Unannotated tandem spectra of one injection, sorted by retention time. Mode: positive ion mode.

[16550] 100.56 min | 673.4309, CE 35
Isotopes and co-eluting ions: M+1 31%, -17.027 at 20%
- 655.3226:100
- 637.4273:47
- 461.3289:39
- 369.2770:38
- 615.4028:34
- 387.3325:29
- 443.3390:25
- 351.2844:18
- 599.3240:17
- 614.4266:17
- 529.4462:17
- 269.2296:15
- 567.3008:14
- 425.3415:12
- 619.4760:12
- 581.3820:10
- 293.1379:10
- 613.3116:10
- 563.4904:10
- 569.2834:10
- 545.3176:9
- 339.1922:9

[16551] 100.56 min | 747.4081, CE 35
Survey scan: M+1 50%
- 535.1241:100
- 730.3671:87
- 729.4800:78
- 536.3627:46
- 469.4128:45
- 689.4799:28
- 687.6893:26
- 470.4415:20
- 731.4584:16
- 659.6740:16
- 462.3303:16
- 603.4088:13
- 547.5016:13
- 548.2093:12
- 690.6182:11
- 351.0553:11
- 615.5335:10
- 531.7944:10
- 674.1728:10
- 595.2958:10
- 312.0992:9
- 636.3777:8

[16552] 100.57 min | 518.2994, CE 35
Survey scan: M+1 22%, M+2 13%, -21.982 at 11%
- 320.9368:100
- 500.4540:98
- 279.1423:94
- 268.2527:66
- 191.0144:65
- 458.7600:41
- 499.4553:38
- 460.3280:27
- 297.3033:27
- 352.1437:25
- 288.7422:23
- 386.2530:22
- 271.1122:21
- 420.4248:18
- 282.7258:16
- 239.0718:16
- 354.4051:16
- 444.4382:15
- 483.4139:15
- 347.2671:15
- 381.0837:14
- 490.3138:13

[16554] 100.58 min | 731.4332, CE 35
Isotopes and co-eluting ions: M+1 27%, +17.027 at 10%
- 519.2905:100
- 453.2792:46

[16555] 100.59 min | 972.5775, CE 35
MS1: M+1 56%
- 697.4186:100
- 930.6607:68
- 480.4997:38
- 350.2739:38
- 676.1951:34
- 693.0855:32
- 567.4899:28
- 703.6651:28
- 903.8227:24
- 681.7672:21
- 748.6041:21
- 682.5370:20
- 505.5184:19
- 322.9880:18
- 541.4525:18
- 956.0707:17
- 785.8741:14
- 730.6481:13
- 932.8234:12
- 871.6376:12
- 517.4584:12
- 880.1525:11

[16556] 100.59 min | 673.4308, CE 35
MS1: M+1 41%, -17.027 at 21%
- 655.3618:100
- 637.5734:59
- 461.3185:40
- 369.2538:38
- 615.3959:30
- 387.3702:25
- 351.3759:19
- 599.3834:17
- 443.2203:17
- 425.4122:15
- 345.2520:13
- 269.2661:11
- 339.1611:11
- 613.5497:10
- 619.4257:10
- 569.5187:10
- 581.3592:9
- 301.1837:9
- 395.2880:9
- 361.2798:9
- 567.2461:8
- 625.4424:8

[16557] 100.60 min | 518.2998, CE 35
- 500.2139:100
- 191.0680:72
- 278.7643:64
- 321.3400:34
- 474.2698:29
- 459.1419:27
- 501.4380:23
- 264.2513:16
- 483.2882:15
- 369.0532:15
- 482.5082:12
- 260.1934:12
- 371.2990:11
- 430.2902:11
- 271.0455:10
- 429.6570:10
- 192.0509:10
- 383.4703:10
- 165.0008:8
- 400.3391:8
- 282.1425:7
- 254.3121:7

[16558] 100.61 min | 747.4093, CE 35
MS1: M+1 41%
- 535.3787:100
- 469.2556:81
- 729.6249:58
- 470.1609:47
- 536.4418:37
- 688.5546:33
- 730.4656:30
- 687.5815:24
- 589.1848:24
- 519.4586:21
- 659.6852:21
- 471.1966:20
- 627.6957:18
- 690.3644:18
- 382.2713:17
- 712.0239:17
- 559.2814:13
- 587.4847:13
- 563.2691:12
- 602.4318:11
- 590.5402:11
- 490.2153:11

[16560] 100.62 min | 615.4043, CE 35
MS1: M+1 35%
- 597.3859:100
- 557.4376:25
- 429.3565:18
- 261.2470:6
- 377.1819:5
- 389.3818:5

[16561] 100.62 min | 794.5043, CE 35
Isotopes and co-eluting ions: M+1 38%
- 597.3500:100
- 736.7322:35
- 462.5258:35
- 776.3128:33
- 735.4682:29
- 734.4048:27
- 604.5278:27
- 579.4628:25
- 443.3329:24
- 725.1332:22
- 521.7068:21
- 337.1948:20
- 543.5425:19
- 660.4320:18
- 289.1530:18
- 674.8819:17
- 549.9897:17
- 678.1431:17
- 578.5689:17
- 365.1714:17
- 759.3438:16
- 592.6949:16

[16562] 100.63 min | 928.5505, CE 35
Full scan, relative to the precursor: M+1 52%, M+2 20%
- 366.8406:100
- 350.8501:32
- 910.7404:30
- 898.8240:27
- 591.3813:25
- 262.9427:21
- 277.3490:21
- 911.7211:20
- 281.2489:19
- 636.6990:18
- 307.0052:18
- 441.3990:17
- 698.3325:17
- 590.6680:15
- 264.8564:14
- 600.5358:14
- 850.4318:13
- 800.6533:9
- 485.1633:8

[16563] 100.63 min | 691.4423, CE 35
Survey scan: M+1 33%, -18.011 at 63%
- 674.4184:100
- 530.5532:50
- 656.5309:26
- 632.6650:17
- 631.6000:15
- 633.5607:13
- 529.6207:13
- 673.8182:12
- 604.5576:11
- 629.5295:11
- 593.6097:11
- 638.6625:11
- 620.2927:11
- 630.2690:11
- 444.2932:10
- 546.7050:10
- 469.8477:10
- 527.6612:10
- 480.3721:9
- 311.0526:8
- 655.6234:8
- 405.7344:8

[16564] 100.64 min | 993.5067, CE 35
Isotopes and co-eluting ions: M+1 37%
- 739.4717:100
- 976.4781:96
- 563.4404:74
- 853.2881:73
- 975.3955:65
- 831.5127:56
- 932.6938:45
- 933.8934:37
- 822.6921:30
- 877.3009:27

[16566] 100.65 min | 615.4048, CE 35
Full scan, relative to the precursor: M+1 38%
- 597.3464:100
- 557.4111:19
- 429.2689:18
- 377.3179:7
- 261.1674:6
- 389.3596:6
- 299.3567:4
- 539.4304:4
- 351.1852:4

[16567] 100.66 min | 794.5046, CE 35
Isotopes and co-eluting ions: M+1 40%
- 597.4407:100
- 759.3168:78
- 776.4315:65
- 615.1684:31
- 748.4388:24
- 579.4933:22
- 622.2571:20
- 735.4122:19
- 512.1422:18
- 295.2858:17
- 463.5159:16
- 687.3173:16
- 762.3904:14
- 365.2345:12
- 741.2828:12
- 677.3220:12
- 648.3448:12
- 562.2335:12
- 758.0980:11
- 529.9633:11
- 660.3465:11
- 528.2687:11

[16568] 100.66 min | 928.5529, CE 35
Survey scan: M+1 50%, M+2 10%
- 867.6418:100
- 910.6376:97
- 691.7742:69
- 898.2012:67
- 308.9136:58
- 730.5493:39
- 410.6898:36
- 395.2858:35
- 571.4131:33
- 868.8935:29
- 672.5409:28
- 814.1223:27
- 510.5972:25
- 820.3378:22
- 322.7389:22
- 764.5423:21
- 294.7121:17
- 441.2443:15
- 381.0845:13
- 301.2837:9

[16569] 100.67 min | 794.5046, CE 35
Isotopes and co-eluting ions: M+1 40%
- 777.6087:100
- 735.3975:83
- 759.8217:67
- 549.4830:46
- 597.3083:38
- 521.2320:36
- 736.0116:34
- 751.3657:31
- 761.3404:31
- 467.3981:29
- 678.4861:29
- 497.5623:28
- 598.7112:28
- 541.5363:27
- 479.4146:26
- 387.0905:26
- 569.4860:24
- 379.1727:23
- 589.4032:23
- 579.2138:21
- 719.5510:21
- 513.3458:21

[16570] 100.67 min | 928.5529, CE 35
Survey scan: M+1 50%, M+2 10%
- 911.3622:100
- 869.7156:57
- 294.8860:40
- 309.8057:38
- 799.4594:29
- 368.0840:29
- 311.2784:29
- 353.8606:27
- 410.8811:21
- 884.0169:20
- 463.4894:20
- 405.0436:20
- 893.8126:20
- 689.0178:19
- 649.2968:16
- 797.7355:16
- 265.9896:15
- 367.0316:15
- 583.1070:15
- 801.3992:15
- 459.2896:14
- 263.1459:14

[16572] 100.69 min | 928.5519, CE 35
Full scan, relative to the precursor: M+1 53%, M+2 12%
- 829.1998:100
- 911.8986:99
- 265.2297:90
- 310.1772:90
- 821.6328:76
- 841.7927:70
- 848.6219:69
- 353.2216:65
- 411.0877:61
- 412.1232:57
- 500.0458:54
- 275.0087:54
- 351.9891:52
- 885.1873:47
- 685.6713:46
- 265.9814:42
- 838.5677:42
- 335.3201:41
- 557.2136:40
- 308.8772:39
- 325.2178:37
- 757.5135:34

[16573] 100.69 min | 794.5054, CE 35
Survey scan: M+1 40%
- 777.2718:100
- 735.5101:83
- 751.3441:50
- 598.6180:39
- 597.3459:36
- 549.6132:32
- 467.0408:29
- 633.5034:26
- 663.6647:26
- 533.4657:26
- 401.4501:24
- 691.5096:23
- 551.8077:22
- 343.1457:20
- 355.3289:20
- 463.2189:19
- 761.1161:19
- 563.2935:19
- 708.2728:18
- 596.5292:18
- 623.1489:18
- 393.2887:18

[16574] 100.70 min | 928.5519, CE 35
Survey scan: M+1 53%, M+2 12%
- 309.0188:100
- 368.1752:96
- 267.1029:83
- 846.5490:80
- 913.6630:77
- 265.1887:76
- 369.0847:68
- 651.1785:67
- 367.1735:66
- 814.7812:62
- 265.9709:54
- 519.5558:52
- 311.1635:51
- 482.4075:48
- 281.0941:45
- 900.1307:45
- 605.3515:42
- 800.1227:39
- 745.7997:37
- 630.8715:37
- 839.6126:36
- 354.3937:36

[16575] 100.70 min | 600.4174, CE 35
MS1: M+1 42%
- 542.3463:100
- 568.1808:81
- 541.4001:36
- 570.4357:33
- 582.3954:24
- 264.0540:8
- 524.3371:7
- 569.2889:7
- 572.6329:6
- 512.1898:5
- 554.1044:4
- 585.1651:4
- 326.3718:4

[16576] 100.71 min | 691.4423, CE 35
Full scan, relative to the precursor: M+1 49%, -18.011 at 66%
- 674.0916:100
- 530.4344:24
- 674.8293:22
- 548.3380:21
- 339.0123:21
- 500.3221:20
- 638.6727:20
- 646.5063:19
- 656.1364:16
- 238.0700:15
- 517.2449:15
- 632.5519:14
- 335.6674:12
- 267.0634:12
- 572.5327:11
- 615.8102:11
- 370.2469:11
- 547.3123:11
- 604.3949:10
- 629.4903:10
- 511.0652:10
- 559.3671:10

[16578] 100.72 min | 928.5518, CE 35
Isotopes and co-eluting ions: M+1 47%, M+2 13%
- 912.5496:100
- 323.3120:83
- 311.1057:66
- 306.8746:64
- 869.5067:64
- 771.9713:52
- 264.0933:50
- 605.3286:44
- 421.1523:42
- 458.1159:40
- 367.2755:35
- 779.8121:34
- 702.8879:31
- 290.9641:25
- 472.4298:24
- 842.0392:24
- 281.2660:23
- 441.9238:23
- 840.9942:23
- 468.9158:23
- 383.8061:22
- 884.7437:21

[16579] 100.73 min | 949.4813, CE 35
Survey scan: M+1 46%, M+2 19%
- 931.8298:100
- 781.6992:65
- 949.4727:46
- 579.2833:45
- 693.1140:44
- 601.3757:24
- 890.8776:21
- 595.3318:17
- 849.7766:17
- 797.8069:14
- 892.4200:14
- 833.4152:14
- 631.8835:14

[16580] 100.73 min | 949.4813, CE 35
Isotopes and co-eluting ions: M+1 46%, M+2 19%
- 475.2998:100
- 866.1863:100
- 429.3596:93
- 759.1377:67
- 682.8255:65
- 752.5892:62
- 679.1897:57
- 523.6389:54
- 738.3721:44
- 933.6181:44
- 726.5231:42
- 862.4933:42
- 906.6472:40
- 560.6596:40
- 896.5364:37
- 597.8011:35
- 891.8208:34
- 639.3599:34
- 782.4269:32
- 739.1524:24

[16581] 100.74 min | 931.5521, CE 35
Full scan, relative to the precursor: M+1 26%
- 913.8733:100
- 871.8572:87
- 769.4865:83
- 265.1700:81
- 797.1728:80
- 559.5284:74
- 309.3495:60
- 871.1049:58
- 263.0663:54
- 711.5086:54
- 355.4398:52
- 646.7336:50
- 336.9886:48
- 745.4442:46
- 843.3026:44
- 305.0812:42
- 567.3405:42
- 413.3114:39
- 311.0812:39
- 279.8215:38
- 473.3289:38
- 583.2969:38

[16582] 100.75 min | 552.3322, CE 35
- 534.5790:100
- 496.3639:88
- 533.5535:42
- 494.0770:26
- 489.5088:24
- 380.1949:20
- 352.7883:20
- 507.8046:19
- 278.0135:19
- 243.0731:15
- 492.3884:14
- 418.9307:12
- 362.7323:12
- 478.4332:12
- 463.5403:11
- 495.0773:11
- 508.5710:11
- 368.6852:11
- 329.1412:11
- 253.1106:10
- 474.2123:10
- 468.4730:10

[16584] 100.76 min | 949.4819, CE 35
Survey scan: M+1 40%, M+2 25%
- 930.8395:100
- 861.4407:89
- 889.9224:57
- 551.2974:45
- 824.8813:42
- 629.6831:39
- 747.5168:38
- 446.2788:28
- 812.7399:25
- 406.8766:23
- 638.3149:21
- 793.9535:19
- 815.7003:18

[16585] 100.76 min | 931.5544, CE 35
- 873.6862:100
- 913.7605:67
- 550.3073:60
- 323.8904:57
- 857.4999:54
- 913.0976:49
- 745.3912:49
- 725.4150:48
- 513.6980:48
- 649.5700:47
- 769.5996:45
- 679.6280:44
- 885.2144:41
- 368.9872:40
- 642.4410:34
- 521.4487:33
- 413.1827:30
- 266.1755:29
- 543.2043:27
- 885.8160:26
- 264.2462:24
- 815.5762:23

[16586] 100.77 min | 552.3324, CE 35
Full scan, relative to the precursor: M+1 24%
- 533.3774:100
- 534.3837:88
- 496.3924:82
- 538.3361:29
- 524.3948:28
- 535.6016:27
- 464.2260:26
- 489.9451:25
- 422.3558:23
- 237.1059:23
- 494.3229:22
- 363.9656:22
- 419.5167:22
- 495.3158:22
- 336.3603:20
- 417.4590:18
- 307.0767:18
- 469.4548:17
- 291.9844:16
- 477.4738:16
- 295.1580:16
- 491.3627:15

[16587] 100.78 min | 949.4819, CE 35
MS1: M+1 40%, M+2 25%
- 933.5638:100
- 742.3284:84
- 792.2877:47
- 862.4948:44
- 932.0070:39
- 619.8110:39
- 781.5565:37
- 861.7755:37
- 521.3226:33
- 396.1932:32
- 876.6619:29
- 805.0330:29
- 708.5021:22
- 923.8511:19
- 837.8495:16
- 700.5244:16
- 732.9658:15

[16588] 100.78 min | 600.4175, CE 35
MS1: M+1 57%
- 568.3996:100
- 542.2065:83
- 582.2537:42
- 569.4587:25
- 543.4172:23
- 540.4380:21
- 570.3053:20
- 541.5768:20
- 522.3799:17
- 572.3730:16
- 195.1841:11
- 239.0159:11
- 524.2767:11
- 553.9067:10
- 583.2561:9
- 483.2247:9
- 278.2266:9
- 435.4073:8
- 564.2693:8
- 509.6902:8
- 431.2372:8
- 526.4800:7

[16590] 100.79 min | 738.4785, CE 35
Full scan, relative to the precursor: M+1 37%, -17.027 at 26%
- 719.6204:100
- 431.3243:50
- 721.4637:45
- 680.6334:40
- 657.1352:35
- 293.1655:34
- 664.7385:31
- 596.3969:30
- 679.8018:28
- 476.3414:26
- 702.9253:25
- 503.2367:25
- 389.0693:25
- 492.1824:25
- 518.9161:24
- 497.7036:24
- 540.4051:23
- 543.7674:22
- 646.4355:22
- 565.7097:22
- 648.6465:20
- 271.1702:20

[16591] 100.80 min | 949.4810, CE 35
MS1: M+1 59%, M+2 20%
- 833.6017:100
- 870.4658:92
- 725.4540:69
- 616.2482:69
- 933.9953:68
- 763.6727:64
- 367.2127:56
- 669.4381:54
- 449.0815:46
- 797.5083:44
- 761.4487:42
- 905.7448:36
- 819.9174:35
- 605.5894:30
- 645.5014:30
- 709.3399:30
- 491.4973:28
- 655.1238:28
- 805.8926:26
- 885.4894:24
- 411.2421:24
- 777.6439:24

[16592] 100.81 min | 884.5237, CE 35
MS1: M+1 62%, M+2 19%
- 659.4626:100
- 538.8099:78
- 660.4334:57
- 367.1047:52
- 494.9076:43
- 323.0101:35
- 413.2682:28
- 408.9260:26
- 278.7851:25
- 309.1020:25
- 364.9048:24
- 627.2971:24
- 263.0987:23
- 264.8659:23
- 865.5467:22
- 866.3069:21
- 823.7650:21
- 750.2248:19
- 350.9281:18
- 277.1753:18
- 628.4791:16
- 777.8364:15

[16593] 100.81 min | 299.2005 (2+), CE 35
- 278.2882:100
- 281.2116:25
- 270.2893:21
- 236.1298:21
- 249.1738:20
- 248.2181:17
- 261.3559:14
- 455.3541:14
- 257.2104:12
- 106.9621:12
- 241.0042:10
- 222.1954:9
- 239.3002:8
- 280.5555:6
- 229.1444:5
- 287.2671:5
- 311.4049:5
- 215.2360:5
- 271.3714:5
- 445.3788:5
- 247.2273:5
- 269.2238:5

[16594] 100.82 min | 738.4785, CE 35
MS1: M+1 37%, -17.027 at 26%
- 721.2752:100
- 609.4054:68
- 695.3675:59
- 679.4603:45
- 419.2618:44
- 433.7386:33
- 495.2950:31
- 637.4090:31
- 678.8527:31
- 591.2909:30
- 503.4837:30
- 367.2970:29
- 363.1202:29
- 567.3242:28
- 485.2162:28
- 359.3546:25
- 711.2185:25
- 555.3768:24
- 537.4076:24
- 577.3020:24
- 639.6317:23
- 681.6575:22

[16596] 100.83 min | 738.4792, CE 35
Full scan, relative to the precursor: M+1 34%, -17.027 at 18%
- 678.1663:100
- 720.2193:55
- 434.5235:46
- 650.4572:46
- 604.5890:46
- 694.5920:39
- 511.5359:36
- 380.2795:33
- 689.2109:32
- 690.6284:31
- 664.3760:31
- 608.4517:31
- 594.3077:30
- 643.6730:29
- 617.0699:29
- 637.4448:29
- 702.8254:26
- 395.4183:23
- 691.5485:22
- 576.0173:22
- 706.5966:22
- 669.7424:20

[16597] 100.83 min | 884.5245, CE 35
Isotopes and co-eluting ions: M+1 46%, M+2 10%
- 659.2814:100
- 660.4382:55
- 627.2877:49
- 322.9775:45
- 309.0477:39
- 262.9982:35
- 366.9987:35
- 411.1684:33
- 350.8107:27
- 307.0575:24
- 866.5077:22
- 264.9529:22
- 494.9680:21
- 251.0778:21
- 278.7598:20
- 605.1906:19
- 628.3791:19
- 496.3755:18
- 588.3928:17
- 749.9977:17
- 538.5426:16
- 451.0499:14

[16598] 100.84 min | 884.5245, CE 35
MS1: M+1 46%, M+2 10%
- 751.1994:100
- 589.3378:37
- 660.5007:15
- 262.9435:11
- 309.2436:8
- 597.1625:8
- 266.0478:7
- 825.9108:7
- 367.0616:7
- 305.2049:6
- 310.1861:6
- 323.0122:6
- 866.4161:6
- 629.7316:5
- 628.0611:5
- 723.5364:5
- 350.7346:5
- 573.5739:5
- 571.4404:5
- 661.3632:5
- 499.0013:5
- 295.0193:5

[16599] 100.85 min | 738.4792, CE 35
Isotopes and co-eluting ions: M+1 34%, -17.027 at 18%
- 721.3486:100
- 679.5284:51
- 665.3828:45
- 276.9470:34
- 675.6788:30
- 397.3553:26
- 653.2534:25
- 295.0535:24
- 535.1488:23
- 649.2529:21
- 663.4457:20
- 591.1935:20
- 681.4890:20
- 625.5042:18
- 585.3723:17
- 505.4180:16
- 563.0921:16
- 453.2640:16
- 621.4179:16
- 677.3435:15
- 711.5876:15
- 651.4633:15

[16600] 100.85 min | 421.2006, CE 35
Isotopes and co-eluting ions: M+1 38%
- 337.2004:100
- 325.1988:9
- 403.3464:9
- 402.4536:7
- 363.2313:6

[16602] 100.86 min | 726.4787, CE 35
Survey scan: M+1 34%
- 529.5026:100
- 708.5132:36
- 666.6685:24
- 707.8141:20
- 562.3656:19
- 561.4721:18
- 580.6115:18
- 638.1764:15
- 574.4009:15
- 709.4952:15
- 673.5786:14
- 542.8946:14
- 526.2963:13
- 691.1544:12
- 464.4320:12
- 681.3688:11
- 369.4388:11
- 425.0794:11
- 394.3799:11
- 452.2596:10
- 263.2838:10
- 352.3918:9

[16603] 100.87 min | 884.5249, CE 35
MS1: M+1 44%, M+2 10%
- 750.8633:100
- 751.4844:88
- 867.6360:49
- 589.3494:48
- 262.9574:36
- 264.0546:31
- 351.0027:30
- 323.0982:29
- 279.1073:27
- 723.4344:27
- 605.1313:23
- 280.0038:22
- 367.0617:22
- 839.7358:19
- 660.5186:18
- 309.1306:14
- 305.1183:14
- 413.4825:13
- 679.4016:13
- 588.4797:13
- 261.2933:13
- 355.2894:13

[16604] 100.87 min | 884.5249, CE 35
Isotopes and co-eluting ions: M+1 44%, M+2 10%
- 751.8922:100
- 263.2677:47
- 366.8200:30
- 590.2547:29
- 311.1337:29
- 353.1873:26
- 267.0674:23
- 253.1961:22
- 307.0092:21
- 278.8829:20
- 309.9039:18
- 724.7186:15
- 368.3768:14
- 266.3205:14
- 264.3107:14
- 276.9447:14
- 867.6450:13
- 868.7021:13
- 280.0739:13
- 598.0401:13
- 322.4015:12
- 826.5812:12

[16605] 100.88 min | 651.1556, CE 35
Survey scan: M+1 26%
- 271.0475:100
- 519.0570:71
- 632.7418:9
- 565.1845:7

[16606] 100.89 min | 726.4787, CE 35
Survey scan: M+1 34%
- 710.1492:100
- 668.4238:66
- 670.4711:56
- 696.5876:39
- 420.7370:30
- 598.2593:29
- 559.3749:28
- 538.2999:24
- 459.1848:23
- 327.1596:23
- 698.5883:22
- 325.3013:22
- 531.4833:21
- 711.2601:21
- 252.9848:20
- 700.2735:20
- 682.4857:19
- 640.3297:18
- 629.2477:17
- 569.3589:16
- 449.3456:14
- 653.9755:14

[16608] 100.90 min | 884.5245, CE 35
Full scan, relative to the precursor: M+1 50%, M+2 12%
- 323.0891:100
- 265.0885:97
- 263.1124:84
- 266.9632:61
- 279.2956:60
- 324.1431:55
- 752.3793:54
- 251.1631:44
- 306.8614:43
- 778.8821:43
- 826.0192:42
- 309.0594:38
- 310.2381:35
- 616.4883:32
- 518.8662:31
- 353.1532:29
- 264.1220:29
- 252.1207:29
- 295.0566:29
- 367.1483:29
- 311.0470:28
- 661.5332:28

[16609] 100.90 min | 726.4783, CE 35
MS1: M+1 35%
- 529.4076:100
- 708.1468:58
- 673.4240:52
- 708.9152:34
- 551.3638:32
- 557.3210:29
- 422.4684:25
- 579.5904:23
- 668.5264:22
- 573.2202:21
- 406.3365:20
- 638.8280:20
- 383.1194:18
- 564.1563:17
- 698.6837:17
- 637.3933:16
- 373.0661:16
- 664.5146:15
- 526.4034:14
- 435.3084:11
- 652.3591:11
- 695.1981:11

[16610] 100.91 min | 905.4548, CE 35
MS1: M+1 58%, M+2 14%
- 887.7150:100
- 845.8117:88
- 560.8063:47
- 758.9747:37
- 521.2689:36
- 515.6871:32
- 886.7878:25
- 467.3475:21
- 873.5126:21

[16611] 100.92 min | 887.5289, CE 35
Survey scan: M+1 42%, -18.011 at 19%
- 631.2888:100
- 675.4208:61
- 869.4626:39
- 322.9684:36
- 266.1302:27
- 323.9271:27
- 461.2221:25
- 278.7237:24
- 367.9803:22
- 251.1563:21
- 266.9136:20
- 813.7588:20
- 791.5817:18
- 827.5445:17
- 663.7555:17
- 841.4564:16
- 296.1876:16
- 458.6743:15
- 451.3200:15
- 310.2806:15
- 443.2398:15
- 615.1866:14

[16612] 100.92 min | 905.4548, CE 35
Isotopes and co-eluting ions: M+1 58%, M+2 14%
- 654.7830:100
- 584.4818:54
- 653.5669:53
- 845.7969:53
- 692.6599:42
- 733.6766:42
- 282.2508:35
- 611.2946:35
- 804.9022:33
- 538.3683:32
- 862.6409:30
- 822.7799:27
- 888.7835:25
- 575.6013:24
- 860.5174:24
- 751.4862:20
- 612.2668:20
- 534.9025:19
- 887.8738:15
- 844.4636:14

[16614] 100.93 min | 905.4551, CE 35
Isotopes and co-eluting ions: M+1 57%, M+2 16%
- 521.6228:100
- 771.7419:87
- 845.5958:59
- 847.8998:46
- 775.6540:36
- 654.0477:36

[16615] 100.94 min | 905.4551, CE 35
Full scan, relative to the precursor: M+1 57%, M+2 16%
- 653.7915:100
- 862.2502:95
- 417.2393:31
- 772.5891:29
- 822.0093:26
- 888.1937:24
- 848.0850:24
- 395.2528:18
- 575.4579:16
- 754.3137:15
- 363.4071:15
- 742.0439:15
- 655.0327:14

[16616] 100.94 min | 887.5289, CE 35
- 827.5375:100
- 264.0878:58
- 265.0355:51
- 310.9917:44
- 631.3004:40
- 799.4719:40
- 253.0824:37
- 369.9618:34
- 312.1185:31
- 606.9840:28
- 263.0468:28
- 869.7501:28
- 771.6885:26
- 366.9935:24
- 309.1775:23
- 721.5970:23
- 829.0511:22
- 265.9449:22
- 785.4915:21
- 868.8418:21
- 671.5887:20
- 462.7133:20

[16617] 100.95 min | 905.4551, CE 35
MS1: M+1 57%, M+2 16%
- 773.6918:100
- 773.0258:45
- 847.5347:45
- 537.4553:31
- 657.7832:29
- 509.2112:27
- 263.0226:23
- 675.6898:23
- 677.4376:22
- 849.4990:22
- 556.4428:21
- 533.4435:21
- 665.3303:18
- 789.6908:18
- 686.6668:17
- 713.5076:17
- 413.0400:17
- 715.7055:17
- 535.4454:16
- 835.2382:16
- 279.1094:15
- 821.2059:13

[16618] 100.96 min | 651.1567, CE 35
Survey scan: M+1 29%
- 271.0814:100
- 519.1603:55
- 632.5705:15
- 565.0654:6
- 432.9961:5
- 475.2150:4

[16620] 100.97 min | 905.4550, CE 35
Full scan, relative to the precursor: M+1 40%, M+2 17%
- 645.4727:100
- 773.4501:75
- 715.5687:66
- 535.3135:61
- 685.6879:55
- 755.0347:49
- 846.5378:45
- 654.7004:45
- 888.9012:44
- 806.6489:38
- 861.3996:38
- 625.5646:36
- 845.6316:36
- 615.4101:34
- 785.2143:34
- 847.2957:32
- 606.0710:28
- 495.9345:28
- 523.2428:25
- 577.0903:23
- 675.0918:23
- 822.5239:23

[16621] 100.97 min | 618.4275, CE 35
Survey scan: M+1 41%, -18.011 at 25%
- 600.3949:100
- 558.3294:71
- 568.4623:20
- 306.0694:18
- 530.3260:15
- 318.2474:14
- 527.3985:14
- 586.8550:13
- 435.5104:13
- 384.3644:11
- 556.8325:11
- 456.2996:10
- 346.8184:10
- 377.1473:10
- 575.1402:9
- 319.0259:9
- 532.3117:9
- 368.9852:9
- 601.8303:9
- 525.2638:8
- 400.6705:8
- 403.3442:8

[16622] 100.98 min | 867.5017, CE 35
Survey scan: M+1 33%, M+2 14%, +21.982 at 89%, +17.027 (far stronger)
- 849.7191:100
- 809.4634:92
- 793.1531:57
- 535.5250:49
- 621.3898:36
- 623.1648:36
- 508.1041:34
- 801.2122:33
- 805.1166:31
- 337.3765:28
- 467.2514:28
- 635.6360:28
- 832.8568:27
- 807.3992:25
- 823.7028:25
- 669.1760:25
- 598.9299:25
- 544.7303:24
- 775.6007:23
- 749.2932:23
- 607.3130:23
- 639.4800:22

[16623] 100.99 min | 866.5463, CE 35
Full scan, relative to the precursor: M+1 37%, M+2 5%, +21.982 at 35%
- 507.4381:100
- 848.9924:79
- 830.5307:36
- 848.1376:32
- 485.4421:27
- 651.3356:26
- 503.4570:26
- 812.8650:23
- 776.3471:21
- 521.1649:20
- 669.2110:16
- 822.6099:11
- 647.2005:10
- 806.6480:10
- 693.7994:10
- 473.5008:10
- 729.1790:10
- 834.6573:10
- 568.9362:9
- 682.7914:9
- 697.4362:9
- 743.4027:8

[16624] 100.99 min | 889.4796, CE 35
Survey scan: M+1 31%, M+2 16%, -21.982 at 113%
- 889.4788:100
- 627.3139:1

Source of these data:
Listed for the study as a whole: Petroselinum crispum, blank sample
Instrument: LTQ-FT (Thermo Fisher Scientific)
Sample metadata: tissue: shoot; cultivar: Paramount; treatment: greenhouse grown, 15N labeled; organism: Petroselinum crispum
Data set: LC-MS analysis of parsley
